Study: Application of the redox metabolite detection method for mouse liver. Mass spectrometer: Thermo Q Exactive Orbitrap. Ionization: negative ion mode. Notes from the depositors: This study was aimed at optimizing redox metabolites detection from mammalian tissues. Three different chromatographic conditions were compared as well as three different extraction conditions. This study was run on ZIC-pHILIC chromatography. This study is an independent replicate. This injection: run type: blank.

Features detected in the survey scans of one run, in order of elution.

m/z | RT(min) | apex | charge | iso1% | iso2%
292.891 | 6.77 | 1.7e4 | - | - | -
123.045 | 6.77 | 1.7e4 | - | - | -
86.025 | 6.77 | 1.6e4 | - | - | -
335.051 | 6.77 | 1.4e4 | - | - | -
242.176 | 6.77 | 1.4e4 | - | - | -
251.096 | 6.77 | 1.4e4 | - | - | -
160.062 | 6.77 | 1.3e4 | - | - | -
191.108 | 6.79 | 2.1e4 | - | - | -
234.932 | 6.79 | 2.0e4 | - | - | -
201.077 | 6.79 | 1.9e4 | - | - | -
123.009 | 6.79 | 1.8e4 | - | - | -
248.973 | 6.79 | 1.4e4 | - | - | -
130.051 | 6.79 | 1.3e4 | - | - | -
83.014 | 6.79 | 1.3e4 | - | - | -
191.129 | 6.79 | 1.2e4 | - | - | -
221.118 | 6.82 | 2.2e4 | - | - | -
398.874 | 6.82 | 2.1e4 | - | - | -
130.087 | 6.82 | 1.9e4 | - | - | -
372.067 | 6.82 | 1.7e4 | - | - | -
526.819 | 6.82 | 1.5e4 | - | - | -
241.181 | 6.82 | 1.3e4 | - | - | -
259.955 | 6.82 | 1.3e4 | - | - | -
163.004 | 6.82 | 1.2e4 | - | - | -
251.148 | 6.82 | 1.2e4 | - | - | -
182.989 | 6.84 | 1.6e4 | - | - | -
126.020 | 6.84 | 1.4e4 | - | - | -
173.118 | 6.87 | 2.3e4 | - | - | -
145.087 | 6.87 | 1.9e4 | - | - | -
225.150 | 6.87 | 1.7e4 | - | - | -
139.040 | 6.87 | 1.6e4 | - | - | -
336.869 | 6.87 | 1.5e4 | - | - | -
522.323 | 6.87 | 1.4e4 | - | - | -
233.924 | 6.87 | 1.2e4 | - | - | -
240.059 | 6.87 | 1.1e4 | - | - | -
699.483 | 6.89 | 1.7e4 | - | - | -
223.077 | 6.89 | 1.6e4 | - | - | -
156.952 | 6.89 | 1.4e4 | - | - | -
134.865 | 6.89 | 1.3e4 | - | - | -
130.096 | 6.92 | 2.0e4 | - | - | -
206.163 | 6.92 | 1.7e4 | - | - | -
